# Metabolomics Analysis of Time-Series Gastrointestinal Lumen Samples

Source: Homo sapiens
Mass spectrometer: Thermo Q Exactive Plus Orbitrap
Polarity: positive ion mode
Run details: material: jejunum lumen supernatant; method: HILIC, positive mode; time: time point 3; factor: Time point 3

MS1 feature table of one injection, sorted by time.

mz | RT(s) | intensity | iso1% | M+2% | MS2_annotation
391.285 | 58 | 3.5e6 | 28 | - |
88.076 | 59 | 3.0e6 | - | - |
329.150 | 61 | 9.0e7 | 19 | 2 | C18H21N2O4+
499.208 | 61 | 4.6e6 | 29 | - |
345.145 | 61 | 4.0e6 | 20 | 2 | C18H21N2O5+
313.119 | 62 | 9.3e6 | 17 | - | C17H17N2O4+
361.176 | 62 | 5.7e6 | 18 | 3 | C19H25N2O5+
304.130 | 62 | 3.9e6 | 18 | - | C15H18N3O4+
338.342 | 62 | 4.2e7 | 24 | 3 |
226.181 | 62 | 1.8e7 | 13 | - | C13H24NO2+
228.196 | 62 | 7.7e6 | 12 | - |
244.191 | 62 | 5.5e6 | 13 | - | C13H26NO3+
315.098 | 62 | 3.9e6 | 16 | - |
118.065 | 62 | 3.0e6 | - | - |
675.678 | 62 | 2.8e6 | 49 | - | C44H87N2O2+
158.154 | 63 | 1.7e7 | 9 | - |
370.296 | 63 | 1.7e7 | 23 | 3 | C21H40NO4+
247.227 | 63 | 4.5e6 | 18 | - | C14H31O3+
264.254 | 63 | 3.0e6 | 13 | - | C14H34NO3+
585.272 | 63 | 3.0e7 | 37 | 7 |
414.322 | 63 | 2.0e7 | 25 | 3 |
584.264 | 63 | 6.6e6 | - | - |
299.139 | 63 | 3.3e6 | 19 | - |
611.288 | 64 | 2.8e7 | 41 | 9 |
458.349 | 64 | 1.2e7 | 27 | 5 |
645.257 | 64 | 9.2e6 | 36 | 9 |
661.252 | 64 | 4.5e6 | 40 | 9 |
693.278 | 64 | 4.5e6 | 37 | - |
677.247 | 65 | 8.7e6 | 40 | 9 |
361.140 | 65 | 5.1e6 | 18 | - | C18H21N2O6+
123.117 | 65 | 3.5e6 | 9 | - | C9H15+
424.151 | 65 | 3.3e6 | 21 | - | C22H22N3O6+
561.236 | 65 | 4.4e6 | 34 | 7 |
502.375 | 65 | 6.0e6 | 29 | 6 |
315.135 | 66 | 5.4e7 | 18 | 2 | C17H19N2O4+
207.160 | 66 | 6.3e6 | 9 | - | C10H23O4+
88.076 | 66 | 3.1e6 | - | - |
331.130 | 67 | 6.5e7 | 18 | 2 | C17H19N2O5+
456.177 | 67 | 9.7e6 | 26 | 5 |
205.098 | 67 | 8.7e6 | 11 | - | C11H13N2O2+
709.273 | 68 | 4.6e6 | 39 | 10 |
228.196 | 68 | 3.9e6 | 13 | - | C13H26NO2+
677.283 | 69 | 4.0e6 | 39 | 10 |
363.156 | 70 | 1.2e7 | 19 | 2 |
347.161 | 70 | 3.4e7 | 19 | 3 | C18H23N2O5+
392.219 | 70 | 8.6e6 | 20 | 3 |
88.076 | 70 | 2.9e6 | - | - |
263.103 | 71 | 2.8e6 | 13 | - | C13H15N2O4+
303.135 | 72 | 4.3e6 | 17 | - | C16H19N2O4+
118.065 | 72 | 2.9e6 | - | - |
341.281 | 73 | 1.6e7 | 21 | 2 | CUDA (internal standard), C19H36N2O3 [M+H]+
135.102 | 73 | 5.1e6 | 6 | - |
111.092 | 73 | 1.2e7 | 7 | - | C6H11N2+
661.288 | 74 | 3.1e6 | 44 | 11 |
381.156 | 75 | 3.7e6 | 20 | - |
195.088 | 76 | 1.4e7 | 8 | - |
204.145 | 77 | 7.6e6 | 8 | - |
122.097 | 77 | 8.6e6 | - | - | C8H12N+
83.061 | 79 | 5.3e6 | - | - |
205.098 | 79 | 4.5e6 | 11 | - | C11H13N2O2+
88.076 | 79 | 4.0e6 | - | - |
123.117 | 80 | 4.1e6 | 10 | - | C9H15+
118.065 | 80 | 2.8e6 | - | - |
597.272 | 81 | 8.5e6 | 42 | 8 | C34H37N4O6+
96.045 | 81 | 3.1e6 | 7 | - |
114.092 | 82 | 2.8e6 | 6 | - |
118.065 | 83 | 2.7e6 | - | - |
88.076 | 85 | 3.0e6 | - | - |
114.092 | 87 | 2.9e7 | 6 | - |
289.119 | 88 | 9.3e6 | 15 | 2 | C15H17N2O4+
88.076 | 89 | 3.1e6 | - | - |
593.335 | 90 | 5.6e6 | 37 | - |
663.268 | 90 | 3.2e6 | 34 | 10 |
347.161 | 90 | 2.8e6 | 18 | - | C18H23N2O5+
599.288 | 91 | 3.1e7 | 38 | 8 |
595.351 | 91 | 9.3e6 | 39 | - |
629.298 | 91 | 3.5e6 | 37 | 8 |
313.155 | 91 | 3.3e6 | 18 | - | C18H21N2O3+
597.366 | 92 | 3.3e7 | 36 | 8 |
333.145 | 92 | 2.1e7 | 18 | 2 | C17H21N2O5+
301.119 | 92 | 1.4e7 | 18 | 2 | C16H17N2O4+
229.155 | 92 | 1.4e7 | 11 | - | C11H21N2O3+
349.140 | 92 | 5.0e6 | 17 | - | C17H21N2O6+
180.102 | 92 | 4.3e6 | 12 | - |
647.273 | 92 | 2.9e6 | 32 | 7 |
118.065 | 92 | 2.7e6 | - | - |
305.187 | 92 | 5.0e6 | 18 | - | C17H25N2O3+
96.045 | 92 | 4.7e6 | - | - |
303.171 | 92 | 3.1e6 | 20 | - | C17H23N2O3+
118.065 | 93 | 2.7e6 | - | - |
122.097 | 93 | 9.5e6 | - | - | C8H12N+
83.061 | 93 | 5.9e6 | - | - |
88.076 | 95 | 3.1e6 | - | - |
100.076 | 97 | 4.3e7 | 5 | - |
195.123 | 99 | 1.3e7 | 8 | 1 |
88.076 | 100 | 3.0e6 | - | - |
118.065 | 101 | 2.8e6 | - | - |
151.097 | 103 | 7.9e6 | 7 | - |
168.123 | 103 | 3.0e6 | 8 | - |
88.076 | 104 | 3.0e6 | - | - |
301.119 | 105 | 3.5e6 | 16 | - | C16H17N2O4+
333.145 | 106 | 5.1e6 | 19 | - | C17H21N2O5+
88.076 | 106 | 3.0e6 | - | - |
181.072 | 107 | 1.1e7 | 8 | - |
123.056 | 107 | 6.4e6 | 7 | - |
122.097 | 110 | 1.0e7 | 9 | - | C8H12N+
118.065 | 110 | 2.7e6 | - | - |
83.061 | 111 | 5.7e6 | - | - |
88.076 | 111 | 3.1e6 | - | - |
614.307 | 114 | 5.4e6 | - | - |
88.076 | 115 | 2.9e6 | - | - |
613.303 | 116 | 1.4e7 | - | - |
83.061 | 117 | 5.4e6 | - | - |
185.129 | 118 | 5.7e6 | 10 | - | C9H17N2O2+
88.076 | 119 | 3.1e6 | - | - |
83.061 | 119 | 5.5e6 | - | - |
118.065 | 121 | 2.9e6 | - | - |
83.061 | 122 | 5.4e6 | - | - |
227.176 | 124 | 2.8e7 | 13 | 1 | C12H23N2O2+
83.061 | 125 | 5.4e6 | - | - |
88.076 | 125 | 3.1e6 | - | - |
83.061 | 127 | 5.3e6 | 6 | - |
118.065 | 129 | 2.8e6 | - | - |
83.061 | 129 | 5.5e6 | - | - |
122.097 | 131 | 9.7e6 | - | - | C8H12N+
83.061 | 131 | 5.3e6 | - | - |
88.076 | 132 | 3.1e6 | - | - |
122.097 | 139 | 1.3e7 | 9 | - | C8H12N+
83.061 | 139 | 5.4e6 | - | - |
88.076 | 139 | 3.1e6 | - | - |
141.001 | 139 | 2.8e6 | - | - |
83.061 | 142 | 5.4e6 | - | - |
479.385 | 143 | 4.4e6 | 31 | 6 |
83.061 | 144 | 5.5e6 | - | - |
88.076 | 146 | 3.1e6 | - | - |
122.097 | 147 | 7.8e6 | - | - | C8H12N+
83.061 | 148 | 5.3e6 | - | - |
118.065 | 151 | 2.8e6 | - | - |
88.076 | 152 | 3.0e6 | - | - |
122.097 | 153 | 9.4e6 | - | - |
416.317 | 153 | 1.0e7 | 28 | - | C26H42NO3+
434.327 | 153 | 9.9e6 | 27 | 4 | Glycolithocholic acid, C26H43NO4 [M+H]+
118.065 | 153 | 2.9e6 | - | - |
122.097 | 154 | 9.2e6 | - | - | C8H12N+
83.061 | 157 | 5.3e6 | - | - |
88.076 | 159 | 3.0e6 | - | - |
96.045 | 160 | 4.1e6 | - | - |
130.159 | 161 | 7.5e6 | 0 | - |
96.045 | 162 | 4.2e6 | 5 | - |
118.065 | 162 | 2.8e6 | - | - |
88.076 | 163 | 3.0e6 | - | - |
122.097 | 166 | 8.3e6 | - | - | C8H12N+
570.311 | 166 | 6.5e6 | - | - | C29H48NO8S+
83.061 | 166 | 5.4e6 | - | - |
118.065 | 166 | 2.9e6 | - | - |
83.061 | 167 | 5.5e6 | - | - |
122.097 | 167 | 8.8e6 | - | - | C8H12N+
88.076 | 168 | 3.1e6 | 5 | - |
122.097 | 170 | 8.6e6 | - | - | C8H12N+
122.097 | 172 | 8.7e6 | - | - | C8H12N+
88.076 | 172 | 3.1e6 | - | - |
88.076 | 173 | 3.1e6 | - | - |
61.040 | 174 | 5.8e7 | 0 | - |
61.040 | 175 | 7.5e7 | 0 | - |
61.040 | 176 | 1.1e8 | 0 | - |
61.040 | 176 | 1.2e8 | 0 | - |
121.072 | 176 | 4.1e6 | 3 | - |
122.097 | 176 | 8.8e6 | 10 | - | C8H12N+
61.040 | 177 | 1.1e8 | 0 | - |
61.040 | 177 | 1.1e8 | 1 | - |
61.040 | 181 | 2.0e7 | - | - |
118.065 | 182 | 2.9e6 | - | - |
122.097 | 182 | 9.2e6 | - | - | C8H12N+
88.076 | 182 | 3.2e6 | - | - |
570.311 | 184 | 7.0e6 | 33 | 6 | C29H48NO8S+
122.097 | 187 | 8.8e6 | - | - | C8H12N+
88.076 | 190 | 3.0e6 | - | - |
83.061 | 190 | 5.7e6 | - | - |
88.076 | 192 | 3.1e6 | - | - |
118.065 | 194 | 2.8e6 | - | - |
88.076 | 194 | 3.0e6 | - | - |
88.076 | 196 | 3.1e6 | - | - |
150.143 | 197 | 2.6e7 | - | - |
83.061 | 199 | 5.5e6 | - | - |
150.143 | 199 | 4.2e7 | 8 | - |
122.097 | 199 | 9.0e6 | - | - | C8H12N+
88.076 | 199 | 3.3e6 | - | - |
88.076 | 202 | 3.1e6 | - | - |
118.065 | 203 | 2.7e6 | - | - |
122.097 | 204 | 9.2e6 | - | - | C8H12N+
88.076 | 205 | 3.0e6 | - | - |
122.097 | 206 | 8.8e6 | - | - | C8H12N+
88.076 | 207 | 3.2e6 | - | - |
83.061 | 208 | 6.4e6 | 5 | - |
118.065 | 210 | 2.8e6 | - | - |
100.076 | 213 | 9.3e6 | - | - |
122.097 | 216 | 9.1e6 | 9 | - | C8H12N+
88.076 | 216 | 3.1e6 | - | - |
118.065 | 217 | 2.7e6 | - | - |
358.296 | 221 | 3.6e6 | 21 | 4 | CAR 13:0, C20H39NO4 [M+H]+
